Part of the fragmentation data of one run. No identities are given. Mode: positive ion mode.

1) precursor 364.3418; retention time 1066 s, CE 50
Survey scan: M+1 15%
71.6236 79
75.2652 100
205.4846 94
234.6909 92
270.9994 96

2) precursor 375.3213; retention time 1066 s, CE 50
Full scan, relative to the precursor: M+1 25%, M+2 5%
67.2794 100
103.5877 88
116.7502 79
196.9968 81
197.5551 89
242.4040 94
263.6131 92

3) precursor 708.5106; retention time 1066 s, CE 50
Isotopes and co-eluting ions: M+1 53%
251.0462 14
327.0774 58
383.1400 44
439.2047 41
441.5324 12
495.2690 100
550.6500 13
551.3272 72
607.3843 25
640.7670 13

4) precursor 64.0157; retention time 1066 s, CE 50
40.5150 100
41.5718 84
42.7341 83
44.5509 88
47.2555 88
48.2976 89
50.4899 86
50.7418 92
51.3826 91
60.8187 88

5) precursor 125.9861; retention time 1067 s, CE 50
55.0223 72
62.0164 66
108.0445 100

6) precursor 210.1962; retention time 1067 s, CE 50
59.6779 100
77.8966 79
108.0651 66

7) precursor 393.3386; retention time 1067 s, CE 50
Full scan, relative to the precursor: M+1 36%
54.9579 22
109.8576 20
322.2520 100
349.0135 19

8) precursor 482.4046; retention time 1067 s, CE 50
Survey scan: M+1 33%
69.0256 100
122.9079 84
146.1278 84
162.9750 78

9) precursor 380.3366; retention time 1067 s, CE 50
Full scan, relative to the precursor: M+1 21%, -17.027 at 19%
63.0624 96
89.1214 82
198.1898 88
207.7736 85
326.1381 100

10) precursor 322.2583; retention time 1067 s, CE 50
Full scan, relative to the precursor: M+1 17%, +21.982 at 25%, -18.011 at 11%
59.7028 84
86.1183 80
94.1577 100
117.0090 83
172.2860 85
289.8345 74

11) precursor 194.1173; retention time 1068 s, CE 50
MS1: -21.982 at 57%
58.0651 24
107.0493 27
135.0439 100
159.1436 9
194.1181 71

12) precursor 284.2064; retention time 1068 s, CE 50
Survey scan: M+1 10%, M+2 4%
51.8260 81
72.2477 92
75.9904 92
169.5036 84
172.6082 100

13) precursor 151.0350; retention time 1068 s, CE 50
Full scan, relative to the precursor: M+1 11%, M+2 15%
45.0335 100
82.0139 48
89.0600 32
128.0196 43
151.0360 47

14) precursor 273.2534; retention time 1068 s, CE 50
66.9870 64
100.9068 60
160.9146 59
167.0721 82
180.0802 100

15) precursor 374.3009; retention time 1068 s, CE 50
66.8423 88
129.1873 87
226.9226 100

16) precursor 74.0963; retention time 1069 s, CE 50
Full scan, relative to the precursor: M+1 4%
46.0650 10
74.0963 100

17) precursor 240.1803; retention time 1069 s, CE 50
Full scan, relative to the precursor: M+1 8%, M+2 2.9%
66.6639 100
112.1427 95
122.2371 89
150.4688 83
234.7118 90

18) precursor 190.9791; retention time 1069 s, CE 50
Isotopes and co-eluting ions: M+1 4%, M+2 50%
44.7887 76
54.1944 96
55.5266 89
105.9633 100

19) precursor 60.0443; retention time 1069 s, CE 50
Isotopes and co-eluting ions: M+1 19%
42.0337 1
43.0178 35
45.9248 1
50.0287 1
60.0443 100

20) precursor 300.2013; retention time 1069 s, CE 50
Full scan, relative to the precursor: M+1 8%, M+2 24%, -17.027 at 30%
89.0598 100
125.0710 75
192.9874 87
222.8189 77
266.0096 80

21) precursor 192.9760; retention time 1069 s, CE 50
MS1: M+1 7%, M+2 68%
48.3696 97
55.1654 96
92.3398 97
107.9597 100

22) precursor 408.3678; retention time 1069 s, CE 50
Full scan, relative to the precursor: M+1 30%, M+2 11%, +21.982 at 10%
56.3676 74
68.5754 85
71.8382 92
80.9431 74
110.6203 78
276.7150 79
346.5093 100

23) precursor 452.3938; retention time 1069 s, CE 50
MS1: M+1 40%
52.9968 80
71.9941 100
96.4159 79
108.9472 81
142.2560 73
188.6304 75
284.4251 86

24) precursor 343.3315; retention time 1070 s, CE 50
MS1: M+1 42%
65.6641 89
90.6733 88
130.9608 100

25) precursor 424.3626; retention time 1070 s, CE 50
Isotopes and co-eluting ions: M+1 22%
57.7245 82
73.2223 98
114.8375 100
116.9983 99
291.0404 94

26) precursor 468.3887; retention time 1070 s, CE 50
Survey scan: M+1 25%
59.8574 80
61.0890 79
93.1359 82
135.2094 80
190.6743 83
191.6017 97
216.6615 79
219.6131 100
308.5312 89
413.7378 79

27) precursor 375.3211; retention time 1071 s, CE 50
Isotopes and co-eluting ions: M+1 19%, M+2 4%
50.3029 82
50.8607 78
116.4144 84
128.7166 100
296.9151 90

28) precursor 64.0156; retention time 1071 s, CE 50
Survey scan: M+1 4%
43.8304 84
47.1122 100

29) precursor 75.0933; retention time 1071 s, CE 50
40.9680 31
41.0367 25
46.0650 100
47.0683 93
51.2701 30
53.8981 27
54.5547 29
55.1521 26
66.1720 32

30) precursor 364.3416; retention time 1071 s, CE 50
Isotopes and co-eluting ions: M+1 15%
76.0471 85
188.3065 100
220.7096 93

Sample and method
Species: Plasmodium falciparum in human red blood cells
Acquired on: Thermo Orbitrap Exploris 240
Run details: strain: PfD7-GFP; treatment: vehicle (DMSO); material: red blood cells; time: 12 h; health: infected; chromatography: HILIC; Atlantis Premier BEH Z-HILIC (100 x 2.1mm, 1.7um)
Title: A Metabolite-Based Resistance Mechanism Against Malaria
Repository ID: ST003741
